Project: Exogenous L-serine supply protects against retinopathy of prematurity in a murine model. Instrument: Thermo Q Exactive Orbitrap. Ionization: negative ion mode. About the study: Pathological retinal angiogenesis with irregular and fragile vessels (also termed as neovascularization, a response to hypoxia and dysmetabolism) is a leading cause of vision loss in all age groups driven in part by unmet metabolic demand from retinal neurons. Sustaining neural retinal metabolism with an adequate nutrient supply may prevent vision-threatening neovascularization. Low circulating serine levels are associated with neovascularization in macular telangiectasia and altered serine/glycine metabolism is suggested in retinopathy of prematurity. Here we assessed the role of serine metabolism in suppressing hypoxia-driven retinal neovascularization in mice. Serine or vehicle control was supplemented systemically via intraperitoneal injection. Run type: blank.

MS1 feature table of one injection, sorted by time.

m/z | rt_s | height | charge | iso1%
256.9089 | 740 | 2.7e4 | - | -
232.9009 | 740 | 2.2e4 | - | -
330.8780 | 740 | 1.9e4 | - | -
352.8888 | 740 | 1.5e4 | - | -
436.8010 | 740 | 1.3e4 | - | -
222.0818 | 740 | 5.8e3 | - | -
94.0285 | 740 | 5.7e3 | - | -
198.9163 | 741 | 2.9e4 | - | -
78.9449 | 741 | 2.9e4 | - | -
237.9008 | 741 | 2.4e4 | - | -
376.8343 | 741 | 1.9e4 | - | -
256.9161 | 741 | 1.8e4 | - | -
152.9255 | 741 | 1.7e4 | - | -
436.8262 | 741 | 1.7e4 | - | -
432.8549 | 741 | 1.1e4 | - | -
133.0392 | 741 | 8.3e3 | - | -
330.8689 | 741 | 6.8e3 | - | -
194.8954 | 741 | 5.7e3 | - | -
117.0183 | 741 | 5.7e3 | - | -
412.8808 | 742 | 3.4e4 | - | -
395.1283 | 742 | 2.8e4 | - | -
454.8115 | 742 | 1.6e4 | - | -
316.8676 | 742 | 1.0e4 | - | -
534.7779 | 742 | 9.0e3 | - | -
319.0422 | 742 | 8.7e3 | - | -
550.7769 | 742 | 7.5e3 | - | -
428.8455 | 742 | 7.5e3 | - | -
266.9664 | 742 | 7.1e3 | - | -
554.7770 | 742 | 7.0e3 | - | -
69.9263 | 742 | 6.9e3 | - | -
196.0113 | 742 | 6.0e3 | - | -
278.9484 | 744 | 3.2e4 | - | -
80.9620 | 744 | 1.6e4 | - | -
196.9492 | 744 | 1.3e4 | - | -
198.8917 | 744 | 8.1e3 | - | -
178.9386 | 744 | 7.2e3 | - | -
474.8112 | 745 | 3.4e4 | - | -
534.8032 | 745 | 2.5e4 | - | -
390.8990 | 745 | 2.1e4 | - | -
198.9818 | 745 | 1.9e4 | - | -
266.9570 | 745 | 1.6e4 | - | -
246.9667 | 745 | 1.5e4 | - | -
118.9167 | 745 | 1.4e4 | - | -
610.7981 | 745 | 1.2e4 | - | -
572.7881 | 745 | 9.0e3 | - | -
143.0348 | 745 | 9.0e3 | - | -
632.7801 | 745 | 6.5e3 | - | -
652.7544 | 745 | 6.2e3 | - | -
197.8934 | 746 | 2.8e4 | 1 | 15
98.9724 | 746 | 2.4e4 | - | -
354.8373 | 746 | 1.6e4 | - | -
118.9500 | 746 | 1.2e4 | - | -
428.8547 | 746 | 1.2e4 | - | -
326.9331 | 746 | 1.1e4 | - | -
526.8222 | 746 | 5.5e3 | - | -
130.0395 | 748 | 3.2e4 | - | -
156.9347 | 748 | 3.1e4 | - | -
78.9702 | 748 | 2.9e4 | - | -
108.0189 | 748 | 2.1e4 | - | -
190.0719 | 748 | 1.5e4 | - | -
194.8990 | 748 | 1.3e4 | - | -
210.0770 | 748 | 1.1e4 | - | -
255.9020 | 748 | 7.1e3 | - | -
174.0770 | 748 | 6.1e3 | - | -
510.8576 | 748 | 5.9e3 | - | -
133.0504 | 749 | 3.2e4 | - | -
454.8369 | 749 | 2.6e4 | - | -
159.0660 | 749 | 2.6e4 | - | -
175.0610 | 749 | 2.1e4 | - | -
172.0613 | 749 | 1.7e4 | - | -
202.0719 | 749 | 1.4e4 | - | -
198.0769 | 749 | 1.4e4 | - | -
213.0880 | 749 | 1.1e4 | - | -
629.2730 | 749 | 9.5e3 | - | -
201.0766 | 749 | 9.0e3 | - | -
161.0816 | 749 | 7.9e3 | - | -
532.8394 | 749 | 7.4e3 | - | -
192.9098 | 749 | 6.9e3 | - | -
137.0341 | 749 | 6.4e3 | - | -
110.0233 | 749 | 5.9e3 | - | -
158.0708 | 749 | 5.8e3 | - | -
415.8440 | 749 | 5.8e3 | - | -
576.7589 | 749 | 5.7e3 | - | -
108.0552 | 749 | 5.6e3 | - | -
452.8004 | 749 | 5.5e3 | - | -
163.0718 | 751 | 2.6e4 | - | -
238.8982 | 751 | 1.5e4 | - | -
482.1005 | 751 | 1.1e4 | - | -
89.0132 | 751 | 1.1e4 | - | -
119.0235 | 751 | 9.8e3 | - | -
615.2579 | 751 | 9.7e3 | - | -
78.3954 | 751 | 7.8e3 | - | -
222.0821 | 751 | 7.6e3 | - | -
142.0395 | 751 | 7.2e3 | - | -
643.2885 | 751 | 6.8e3 | - | -
199.0610 | 751 | 6.3e3 | - | -
159.0296 | 751 | 5.9e3 | - | -
239.1038 | 751 | 5.8e3 | - | -
115.0286 | 751 | 5.6e3 | - | -
396.1316 | 751 | 5.4e3 | - | -
443.0147 | 752 | 1.6e4 | - | -
275.8708 | 752 | 1.2e4 | - | -
238.9056 | 752 | 9.3e3 | - | -
187.8989 | 752 | 6.6e3 | - | -
69.9262 | 752 | 5.8e3 | - | -
205.1583 | 752 | 5.5e3 | - | -
460.0260 | 753 | 2.6e4 | 1 | 23
185.9007 | 753 | 1.3e4 | - | -
352.8482 | 753 | 1.0e4 | - | -
332.8893 | 753 | 1.0e4 | - | -
99.9243 | 753 | 8.3e3 | - | -
364.0540 | 753 | 8.3e3 | - | -
135.0548 | 753 | 7.5e3 | - | -
214.8815 | 753 | 5.6e3 | - | -
179.0182 | 755 | 9.4e3 | - | -
289.0664 | 755 | 7.2e3 | - | -
285.0188 | 755 | 6.6e3 | - | -
186.9634 | 755 | 5.8e3 | - | -
96.9857 | 756 | 2.4e4 | - | -
180.5201 | 756 | 2.0e4 | - | -
187.0610 | 756 | 1.6e4 | - | -
160.0500 | 756 | 1.4e4 | - | -
107.0236 | 756 | 1.4e4 | - | -
272.8819 | 756 | 8.6e3 | - | -
133.0585 | 756 | 6.9e3 | - | -
171.0048 | 756 | 6.7e3 | - | -
162.0769 | 756 | 6.3e3 | - | -
182.9953 | 756 | 5.8e3 | - | -
120.0552 | 757 | 3.7e4 | - | -
372.8341 | 757 | 1.1e4 | - | -
184.0613 | 757 | 9.7e3 | - | -
146.0344 | 757 | 9.1e3 | - | -
134.0708 | 757 | 8.5e3 | - | -
78.3946 | 757 | 8.2e3 | - | -
579.9849 | 757 | 7.9e3 | - | -
243.0986 | 757 | 7.7e3 | - | -
196.0613 | 757 | 7.3e3 | - | -
134.0600 | 757 | 6.0e3 | - | -
228.9197 | 759 | 2.0e4 | - | -
195.9043 | 759 | 1.9e4 | - | -
183.9984 | 759 | 1.5e4 | - | -
519.9928 | 759 | 1.0e4 | - | -
140.0089 | 759 | 7.8e3 | - | -
104.0339 | 760 | 2.2e4 | - | -
124.0501 | 760 | 1.9e4 | - | -
440.0267 | 760 | 1.1e4 | - | -
174.0658 | 760 | 1.1e4 | - | -
203.0922 | 760 | 9.7e3 | - | -
119.0600 | 760 | 9.5e3 | - | -
482.0080 | 760 | 9.1e3 | - | -
93.0081 | 760 | 8.8e3 | - | -
166.0606 | 760 | 7.6e3 | - | -
204.0875 | 760 | 7.4e3 | - | -
237.0880 | 760 | 7.1e3 | - | -
199.0721 | 760 | 7.0e3 | - | -
450.8366 | 760 | 6.8e3 | - | -
282.0830 | 760 | 6.2e3 | - | -
269.2474 | 760 | 5.6e3 | - | -
330.9002 | 761 | 2.7e4 | - | -
313.0026 | 761 | 1.5e4 | - | -
499.1483 | 761 | 1.5e4 | - | -
485.1325 | 761 | 1.5e4 | - | -
135.0283 | 761 | 1.3e4 | - | -
95.0237 | 761 | 1.3e4 | - | -
146.0443 | 761 | 1.1e4 | - | -
111.0073 | 761 | 9.2e3 | - | -
348.9105 | 761 | 6.0e3 | - | -
272.9221 | 761 | 5.8e3 | - | -
158.9424 | 761 | 5.7e3 | - | -
356.9979 | 763 | 1.5e4 | - | -
337.0334 | 763 | 7.5e3 | - | -
288.9483 | 763 | 6.3e3 | - | -
348.9013 | 764 | 3.6e4 | - | -
314.8692 | 764 | 2.6e4 | - | -
82.0285 | 764 | 1.9e4 | - | -
330.8907 | 764 | 1.6e4 | - | -
253.9130 | 764 | 1.1e4 | - | -
350.8901 | 764 | 9.8e3 | - | -
292.9126 | 764 | 7.3e3 | - | -
332.8796 | 765 | 2.5e4 | - | -
81.0445 | 765 | 2.5e4 | - | -
282.9516 | 765 | 1.7e4 | - | -
256.8985 | 765 | 1.1e4 | - | -
84.7980 | 765 | 1.0e4 | - | -
115.0385 | 765 | 5.8e3 | - | -
194.9762 | 767 | 3.3e4 | - | -
334.8687 | 767 | 2.1e4 | - | -
94.9627 | 767 | 1.2e4 | - | -
255.9018 | 767 | 1.0e4 | - | -
354.0061 | 767 | 1.0e4 | - | -
174.9776 | 767 | 7.6e3 | - | -
409.1346 | 767 | 6.4e3 | - | -
179.8810 | 768 | 2.2e4 | - | -
152.9159 | 768 | 2.0e4 | - | -
294.8853 | 768 | 1.9e4 | - | -
185.8911 | 768 | 1.7e4 | - | -
84.7991 | 768 | 1.5e4 | - | -
460.0165 | 768 | 1.5e4 | - | -
185.1101 | 768 | 1.2e4 | - | -
178.9110 | 768 | 9.7e3 | - | -
260.8381 | 768 | 9.3e3 | - | -
157.3362 | 768 | 8.6e3 | - | -
78.3952 | 768 | 8.5e3 | - | -
629.3312 | 768 | 8.1e3 | - | -
88.8880 | 768 | 6.8e3 | - | -
906.2399 | 768 | 6.7e3 | - | -
191.1062 | 768 | 6.6e3 | - | -
86.6290 | 768 | 6.3e3 | - | -
82.7746 | 768 | 6.0e3 | - | -
257.2384 | 768 | 5.8e3 | - | -
82.1573 | 768 | 5.7e3 | - | -
445.0516 | 770 | 2.7e4 | - | -
134.9144 | 770 | 2.7e4 | - | -
123.0548 | 770 | 2.0e4 | - | -
292.8935 | 770 | 1.8e4 | - | -
177.0766 | 770 | 1.4e4 | - | -
222.0841 | 770 | 1.4e4 | - | -
78.3955 | 770 | 1.4e4 | - | -
69.9271 | 770 | 1.0e4 | - | -
165.0765 | 770 | 9.7e3 | - | -
228.0876 | 770 | 9.7e3 | - | -
198.9260 | 770 | 9.5e3 | - | -
78.3642 | 770 | 8.0e3 | - | -
450.7895 | 770 | 7.7e3 | - | -
86.1879 | 770 | 7.2e3 | - | -
88.5005 | 770 | 7.1e3 | - | -
158.0708 | 770 | 5.8e3 | - | -
187.2412 | 770 | 5.7e3 | - | -
91.2361 | 770 | 5.5e3 | - | -
83.3989 | 770 | 5.4e3 | - | -
110.0345 | 771 | 3.5e4 | - | -
82.0397 | 771 | 3.2e4 | - | -
214.0470 | 771 | 2.9e4 | - | -
150.0657 | 771 | 2.9e4 | - | -
108.0189 | 771 | 2.6e4 | - | -
189.0766 | 771 | 2.4e4 | - | -
330.8493 | 771 | 2.1e4 | - | -
68.0128 | 771 | 2.0e4 | - | -
162.0657 | 771 | 1.7e4 | - | -
95.0238 | 771 | 1.6e4 | - | -
161.0453 | 771 | 1.6e4 | - | -
138.0657 | 771 | 1.3e4 | - | -
188.0562 | 771 | 1.3e4 | - | -
88.5016 | 771 | 1.3e4 | - | -
173.0817 | 771 | 1.2e4 | - | -
117.0191 | 771 | 1.2e4 | - | -
173.0453 | 771 | 1.1e4 | - | -
111.0549 | 771 | 1.0e4 | - | -
472.7800 | 771 | 1.0e4 | - | -
212.0927 | 771 | 9.9e3 | - | -
185.0817 | 771 | 9.9e3 | - | -
183.0661 | 771 | 9.8e3 | - | -
354.0009 | 771 | 9.7e3 | - | -
200.0925 | 771 | 9.1e3 | - | -
134.0596 | 771 | 8.4e3 | - | -
211.0722 | 771 | 8.3e3 | - | -
96.6966 | 771 | 8.0e3 | - | -
199.0720 | 771 | 7.4e3 | - | -
97.2216 | 771 | 7.2e3 | - | -
160.0613 | 771 | 7.1e3 | - | -
169.0503 | 771 | 6.7e3 | - | -
256.8888 | 771 | 6.3e3 | - | -
88.4291 | 771 | 6.3e3 | - | -
111.0185 | 771 | 6.2e3 | - | -
235.1689 | 771 | 6.2e3 | - | -
277.1431 | 771 | 6.0e3 | - | -
115.5378 | 771 | 5.9e3 | - | -
142.0396 | 771 | 5.8e3 | - | -
85.0990 | 771 | 5.5e3 | - | -
101.0050 | 771 | 5.5e3 | - | -
207.8284 | 772 | 1.2e4 | - | -
276.8746 | 772 | 1.2e4 | - | -
100.6944 | 772 | 1.1e4 | - | -
115.5929 | 772 | 1.0e4 | - | -
97.2235 | 772 | 8.0e3 | - | -
428.8171 | 772 | 7.7e3 | - | -
94.6837 | 772 | 7.5e3 | - | -
69.9005 | 772 | 7.5e3 | - | -
187.8894 | 772 | 7.4e3 | - | -
394.8351 | 772 | 7.2e3 | - | -
81.1438 | 772 | 6.8e3 | - | -
490.3161 | 772 | 6.7e3 | - | -
96.6942 | 772 | 6.5e3 | - | -
122.1098 | 772 | 6.3e3 | - | -
237.8912 | 772 | 5.9e3 | - | -
118.0396 | 774 | 3.0e4 | - | -
97.9629 | 774 | 2.5e4 | - | -
158.0456 | 774 | 1.6e4 | - | -
216.0876 | 774 | 1.3e4 | - | -
78.3959 | 774 | 1.3e4 | - | -
116.0239 | 774 | 1.2e4 | - | -
462.3725 | 774 | 1.1e4 | - | -
115.5935 | 774 | 9.7e3 | - | -
156.0551 | 774 | 9.3e3 | - | -
174.8934 | 774 | 8.5e3 | - | -
225.0879 | 774 | 8.2e3 | - | -
69.9010 | 774 | 6.8e3 | - | -
67.3336 | 774 | 5.8e3 | - | -
105.0444 | 775 | 3.5e4 | - | -
134.0344 | 775 | 2.7e4 | - | -
352.8313 | 775 | 2.5e4 | - | -
147.0660 | 775 | 2.2e4 | - | -
149.0453 | 775 | 1.8e4 | - | -
146.0707 | 775 | 1.6e4 | - | -
374.8515 | 775 | 1.5e4 | - | -
84.7981 | 775 | 1.5e4 | - | -
134.0611 | 775 | 1.4e4 | - | -
144.0551 | 775 | 1.4e4 | - | -
157.3345 | 775 | 1.4e4 | - | -
232.8730 | 775 | 1.4e4 | - | -
276.8407 | 775 | 1.4e4 | - | -
88.5010 | 775 | 1.3e4 | - | -
828.6311 | 775 | 1.2e4 | - | -
187.2425 | 775 | 1.1e4 | - | -
222.0816 | 775 | 1.1e4 | - | -
279.7070 | 775 | 1.0e4 | - | -
238.8782 | 775 | 1.0e4 | - | -
78.3648 | 775 | 9.5e3 | - | -
106.0197 | 775 | 9.2e3 | - | -
217.9071 | 775 | 9.1e3 | - | -
906.2503 | 775 | 8.7e3 | - | -
450.7986 | 775 | 8.6e3 | - | -
226.5627 | 775 | 8.3e3 | - | -
252.0988 | 775 | 8.0e3 | - | -
220.1454 | 775 | 7.9e3 | - | -
629.3394 | 775 | 7.6e3 | - | -
84.6344 | 775 | 7.4e3 | - | -
218.9123 | 775 | 7.1e3 | - | -
87.2974 | 775 | 7.0e3 | - | -
199.0610 | 775 | 6.3e3 | - | -
162.0770 | 775 | 6.2e3 | - | -
91.7171 | 775 | 6.1e3 | - | -
197.8837 | 775 | 6.0e3 | - | -
67.6380 | 775 | 5.8e3 | - | -
186.0769 | 776 | 2.6e4 | - | -
505.9866 | 776 | 2.4e4 | - | -
285.0092 | 776 | 1.0e4 | - | -
100.9587 | 776 | 9.3e3 | - | -
69.9265 | 776 | 9.2e3 | - | -
134.0707 | 776 | 7.5e3 | - | -
95.9504 | 776 | 6.0e3 | - | -
199.1687 | 778 | 1.4e4 | - | -
336.8665 | 778 | 1.1e4 | - | -
88.5015 | 778 | 8.6e3 | - | -
269.2473 | 778 | 6.3e3 | - | -
272.9130 | 779 | 3.5e4 | - | -
356.9884 | 779 | 2.6e4 | - | -
253.9129 | 779 | 1.0e4 | - | -
252.9410 | 780 | 2.6e4 | - | -
259.9598 | 780 | 2.1e4 | - | -
330.8907 | 780 | 1.7e4 | - | -
232.8915 | 780 | 1.1e4 | - | -
214.0719 | 780 | 1.0e4 | - | -
272.9205 | 780 | 6.5e3 | - | -
186.9633 | 782 | 1.5e4 | - | -
313.0027 | 782 | 1.2e4 | - | -
178.8827 | 782 | 1.0e4 | - | -
439.0745 | 782 | 8.7e3 | - | -
275.9340 | 782 | 7.0e3 | - | -
97.0393 | 782 | 6.6e3 | - | -
164.0813 | 782 | 6.3e3 | - | -
198.9528 | 782 | 6.3e3 | - | -
237.9778 | 782 | 5.8e3 | - | -
314.8788 | 783 | 3.6e4 | - | -
219.9766 | 783 | 1.7e4 | - | -
357.9461 | 783 | 1.5e4 | - | -
274.8709 | 783 | 1.5e4 | - | -
423.1596 | 783 | 1.3e4 | - | -
161.9922 | 783 | 1.2e4 | - | -
287.9520 | 783 | 1.2e4 | - | -
334.8781 | 783 | 1.1e4 | - | -
400.9881 | 783 | 1.0e4 | - | -
296.8681 | 783 | 9.5e3 | - | -
377.9204 | 783 | 9.3e3 | - | -
275.9433 | 783 | 9.1e3 | - | -
96.9505 | 783 | 8.6e3 | - | -
437.1751 | 783 | 7.5e3 | - | -
296.0068 | 783 | 7.4e3 | - | -
442.9443 | 783 | 6.6e3 | - | -
204.0875 | 783 | 6.5e3 | - | -
314.9040 | 783 | 5.9e3 | - | -
195.9676 | 783 | 5.9e3 | - | -
218.9872 | 783 | 5.5e3 | - | -
353.0031 | 785 | 2.9e4 | - | -
303.0115 | 785 | 2.2e4 | - | -
254.9897 | 785 | 2.0e4 | - | -
232.9510 | 785 | 1.5e4 | - | -
78.9707 | 785 | 1.0e4 | - | -
336.9986 | 785 | 9.4e3 | - | -
210.9708 | 785 | 8.3e3 | - | -
409.1441 | 785 | 8.0e3 | - | -
118.9919 | 785 | 7.5e3 | - | -
366.9253 | 785 | 7.4e3 | - | -
158.9238 | 785 | 6.6e3 | - | -
171.9091 | 785 | 5.8e3 | - | -
402.0092 | 786 | 9.0e3 | - | -
195.9906 | 786 | 6.2e3 | - | -
131.0811 | 788 | 3.5e4 | - | -
140.9814 | 788 | 2.1e4 | - | -
247.0558 | 788 | 1.9e4 | - | -
